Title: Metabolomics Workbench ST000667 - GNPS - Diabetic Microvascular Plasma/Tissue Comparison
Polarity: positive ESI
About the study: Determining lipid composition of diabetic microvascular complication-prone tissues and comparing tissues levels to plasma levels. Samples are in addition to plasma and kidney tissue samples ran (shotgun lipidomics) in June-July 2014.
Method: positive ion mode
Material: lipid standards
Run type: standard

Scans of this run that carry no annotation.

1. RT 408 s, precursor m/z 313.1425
{91.0549, 100};{149.0229, 92};{205.0882, 30};{313.1390, 20};{296.2303, 9};{239.0658, 7};{296.1843, 6};{222.1230, 4};{128.9549, 4}

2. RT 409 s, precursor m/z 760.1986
{371.1016, 100};{760.1993, 87};{355.0703, 86};{445.1204, 46};{429.0890, 43};{341.0184, 24};{281.0515, 19};{223.0638, 15};{266.9993, 13};{297.0821, 8};{373.0801, 4};{299.0617, 4};{359.0288, 4};{447.0994, 3};{207.0323, 3};{285.0096, 3}

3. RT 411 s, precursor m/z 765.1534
{765.1635, 100};{579.5346, 21};{580.5372, 18};{373.0990, 6};{374.0998, 6};{357.0675, 5};{358.0675, 5};{372.1024, 3};{375.0957, 3};{356.0709, 3};{359.0691, 3};{448.1158, 2};{376.0982, 2};{371.1017, 2};{432.0852, 2};{355.0711, 1};{360.0630, 1};{283.0498, 1};{431.0878, 1};{433.0834, 1};{450.1124, 1};{225.0610, 1};{268.9969, 1};{434.0871, 1};{343.0177, 1};{446.1245, 1};{449.1219, 1};{447.1142, 1};{344.0157, 1};{281.0531, 1}

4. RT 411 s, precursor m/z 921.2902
{921.3010, 100};{870.2034, 75};{891.1198, 16};{886.2457, 10};{886.2731, 10};{825.5037, 10}

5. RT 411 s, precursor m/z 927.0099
{892.2304, 100};{355.0701, 82};{357.0685, 73};{356.0703, 72};{371.1012, 67};{372.1028, 60};{373.0994, 58};{431.0872, 55};{430.0892, 53};{429.0895, 44};{447.1176, 43};{446.1195, 39};{432.0871, 35};{358.0680, 32};{445.1192, 31};{374.0988, 31};{341.0181, 29};{448.1167, 27};{281.0512, 24};{342.0190, 22};{343.0165, 20};{282.0527, 14};{283.0491, 12};{266.9999, 11};{223.0628, 10};{505.1049, 10};{891.2267, 9};{344.0157, 9};{521.1361, 8};{297.0819, 8};{299.0688, 8};{504.1061, 7};{506.1082, 7};{520.1424, 7};{268.9967, 6};{522.1353, 6}

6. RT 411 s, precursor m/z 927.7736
{892.2328, 100};{355.0699, 98};{356.0713, 91};{357.0668, 83};{372.1026, 75};{373.1001, 72};{430.0897, 69};{371.1006, 68};{431.0889, 66};{446.1217, 46};{432.0867, 44};{429.0892, 43};{358.0671, 41};{447.1195, 41};{341.0185, 32};{448.1207, 32};{343.0161, 31};{342.0202, 31};{281.0518, 30};{374.0994, 30};{445.1210, 29};{282.0517, 22};{283.0480, 19};{266.9991, 17};{223.0649, 14};{344.0180, 13};{267.9989, 13};{268.9961, 12};{299.0719, 11};{893.2239, 10};{520.1323, 9};{504.1057, 9};{505.1068, 8};{522.1371, 8};{521.1400, 8};{297.0829, 8}

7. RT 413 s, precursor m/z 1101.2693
{195.0370, 100};{1101.2678, 82};{116.9678, 7};{1066.3247, 5};{1048.2877, 3}

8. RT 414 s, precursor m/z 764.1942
{764.1964, 100};{579.5328, 56};{373.0993, 21};{357.0667, 19};{372.1024, 9};{374.0988, 8};{375.0973, 8};{371.1013, 7};{358.0680, 7};{356.0704, 7};{355.0697, 7};{359.0647, 6};{431.0864, 5};{283.0490, 4};{281.0506, 3};{223.0633, 3};{433.0833, 3};{225.0612, 3};{282.0513, 2};{432.0850, 2};{299.0800, 2};{268.9953, 2};{447.1179, 2};{449.1099, 2}

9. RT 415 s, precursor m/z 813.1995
{813.2069, 100};{69.0464, 12};{59.0637, 5};{751.0050, 2};{707.1597, 2};{692.9070, 2};{586.8818, 2};{750.9025, 1};{647.0483, 1};{718.1497, 1};{649.0010, 1};{610.8145, 1}

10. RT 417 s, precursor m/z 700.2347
{700.2313, 100};{371.1006, 52};{355.0700, 50};{445.1187, 30};{429.0884, 17};{341.0183, 15};{281.0500, 14};{297.0818, 9};{223.0630, 7};{266.9976, 7};{519.1433, 6};{593.1523, 3};{503.1097, 3};{602.5189, 2};{299.0601, 2};{359.0283, 2};{285.0064, 2};{415.0345, 2};{580.5306, 2};{207.0354, 2};{221.0866, 2}

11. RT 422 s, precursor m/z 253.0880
{195.0362, 100};{116.9687, 72};{59.0634, 38};{253.0906, 13};{134.9796, 6}

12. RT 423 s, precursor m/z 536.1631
{536.1620, 100};{281.0505, 66};{503.1089, 27};{519.1386, 21};{415.0366, 20};{326.9656, 10};{341.0179, 9};{299.0630, 9};{147.0652, 7};{221.0842, 6};{149.0453, 4};{265.0199, 2}

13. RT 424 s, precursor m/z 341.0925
{341.0935, 100};{259.0637, 20};{229.0430, 12};{152.0623, 10};{265.0605, 9};{228.0931, 9};{300.9419, 8};{212.8821, 8};{158.9977, 7};{280.9263, 6};{182.0823, 5};{247.0502, 4};{165.0701, 4};{170.8258, 4};{280.9155, 4};{215.0228, 2};{130.9653, 2};{188.8407, 2};{116.9602, 2};{323.0798, 2};{296.9948, 2};{281.0055, 2};{239.0188, 2};{59.0631, 2};{98.9755, 2};{238.8649, 1};{220.9109, 1};{183.0023, 1};{177.0078, 1};{220.9387, 1};{151.0540, 1}

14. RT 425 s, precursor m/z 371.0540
{371.0532, 100};{195.0361, 70};{116.9683, 31};{329.0129, 12};{59.0632, 11};{310.9972, 11};{268.9469, 7};{328.9969, 6};{353.0377, 5};{129.0600, 5};{134.9800, 4};{293.0094, 3};{288.9532, 3};{178.0314, 2};{152.9857, 2}

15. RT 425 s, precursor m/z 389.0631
{195.0359, 100};{116.9683, 27};{371.0537, 21};{389.0625, 8};{134.9782, 4}

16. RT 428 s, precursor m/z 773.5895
{762.5976, 100};{184.0722, 16};{725.5045, 16};{773.5883, 11};{601.5140, 8};{579.5308, 4}

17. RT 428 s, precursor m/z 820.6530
{762.5970, 100};{820.6505, 13};{184.0734, 12}

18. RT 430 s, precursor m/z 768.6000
{574.5140, 100};{768.6058, 81};{579.5342, 11};{217.0182, 10};{709.5337, 3}

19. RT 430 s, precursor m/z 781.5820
{781.5737, 100};{492.3451, 16};{579.5302, 8};{646.4398, 4};{762.6030, 4};{492.2892, 2};{654.3091, 2};{764.5587, 2};{741.4771, 1};{357.1802, 1};{764.5304, 1};{433.2757, 1};{741.4531, 1};{492.3817, 1};{574.4973, 1};{608.5560, 1}

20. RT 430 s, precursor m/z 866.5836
{866.5801, 100};{784.5778, 83};{725.5062, 13};{601.5143, 6}

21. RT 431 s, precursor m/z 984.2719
{355.0698, 100};{429.0898, 81};{371.1015, 50};{949.2045, 48};{503.1051, 41};{445.1173, 34};{281.0504, 27};{341.0171, 26};{711.1128, 22};{489.0574, 20};{637.0973, 16};{563.0739, 15};{579.1012, 13};{727.1330, 12};{725.1606, 11};{415.0334, 11};{947.2102, 10};{221.0869, 9};{653.1219, 9};{933.1580, 9};{475.0012, 7};{519.1363, 7};{266.9968, 6};{299.0584, 6};{577.1245, 5};{784.5789, 5};{947.2448, 5};{505.0939, 5};{400.9886, 5};{359.0300, 4};{223.0652, 4};{369.1229, 4};{147.0660, 4};{285.0079, 3}

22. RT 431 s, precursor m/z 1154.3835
{762.5975, 100};{784.5908, 97};{1154.3734, 69};{878.5571, 31};{602.5282, 27};{574.5190, 26};{1124.2645, 19};{575.5413, 15};{785.5724, 15};{355.0695, 11};{1119.2634, 11};{1127.0439, 8};{576.5202, 8};{781.5516, 7};{878.6237, 7};{358.0737, 6};{817.9587, 5};{447.1112, 5};{356.0789, 5};{602.4958, 5};{1058.2975, 4};{762.5624, 3};{601.4969, 3}

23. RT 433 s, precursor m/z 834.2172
{834.2186, 100};{371.1015, 30};{355.0692, 27};{445.1193, 18};{429.0890, 15};{341.0180, 8};{281.0512, 7};{223.0647, 4};{266.9983, 3};{519.1343, 2};{297.0826, 2};{299.0622, 2};{503.1064, 2};{447.1007, 2};{359.0289, 2};{831.5397, 1};{574.5168, 1};{415.0381, 1}

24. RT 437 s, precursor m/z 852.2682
{371.1013, 100};{355.0704, 91};{445.1206, 64};{429.0885, 41};{341.0182, 27};{281.0514, 21};{519.1393, 13};{297.0836, 12};{223.0629, 11};{267.0002, 10};{503.1029, 8};{299.0673, 5};{359.0305, 5};{415.0377, 4}

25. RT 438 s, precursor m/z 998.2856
{998.2844, 100};{371.1007, 90};{445.1196, 79};{429.0880, 72};{355.0695, 64};{963.2490, 63};{503.1070, 56};{281.0515, 31};{341.0179, 28};{519.1386, 23};{297.0828, 13};{223.0640, 11};{266.9993, 10};{415.0367, 10};{299.0617, 8};{221.0847, 8};{947.2189, 7};{359.0286, 7};{725.1631, 7};{995.0751, 6};{741.1938, 6};{593.1563, 6};{577.1241, 4};{651.1431, 4};{295.1035, 4};{285.0101, 3};{667.1740, 3};{207.0322, 3};{369.1220, 3}

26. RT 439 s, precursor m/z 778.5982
{778.6041, 100};{579.5336, 58};{720.5542, 33};{59.0630, 2}

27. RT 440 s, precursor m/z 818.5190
{758.4964, 100};{818.5165, 37};{715.4562, 14};{776.5096, 10};{355.0674, 6};{429.0875, 5};{445.2006, 4};{371.0996, 4};{503.1028, 4};{741.1918, 4};{341.0153, 3};{488.2484, 3};{281.0504, 3}

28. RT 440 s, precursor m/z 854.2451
{854.2412, 100};{355.0689, 17};{371.0983, 15};{447.1117, 13};{357.0694, 9};{281.0467, 8};{372.1001, 8};{431.0900, 8};{341.0213, 7};{521.1385, 7};{373.0993, 6};{429.0827, 5};{446.1224, 5};{343.0093, 5};{356.0713, 5};{299.0757, 4};{283.0523, 3};{359.0360, 3};{445.1011, 3};{430.0937, 2};{298.0807, 2};{357.0465, 2};{268.9955, 2};{225.0572, 2};{504.0927, 2};{223.0604, 2};{764.5175, 2};{415.0316, 2};{595.1372, 2};{373.1187, 1};{715.4845, 1};{268.0081, 1};{266.9972, 1};{266.9855, 1};{505.1049, 1};{358.0579, 1}

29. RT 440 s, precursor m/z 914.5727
{914.5788, 100};{579.5331, 73};{720.5461, 44};{195.0371, 18};{764.5155, 2}

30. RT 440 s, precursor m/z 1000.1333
{371.1016, 100};{965.2495, 99};{355.0705, 84};{429.0891, 64};{373.0997, 60};{445.1196, 57};{372.1022, 51};{431.0877, 51};{357.0686, 50};{356.0713, 47};{447.1182, 46};{430.0901, 39};{446.1211, 35};{505.1061, 32};{281.0515, 31};{503.1073, 28};{341.0186, 27};{504.1083, 21};{343.0156, 15};{342.0184, 14};{521.1367, 13};{282.0519, 12};{223.0641, 11};{283.0486, 11};{266.9997, 10};{519.1389, 10};{297.0824, 9};{299.0648, 9};{949.2149, 9};{221.0847, 7};{520.1396, 7};{997.0751, 6};{415.0381, 5};{727.1613, 5};{359.0280, 5};{743.1921, 5}
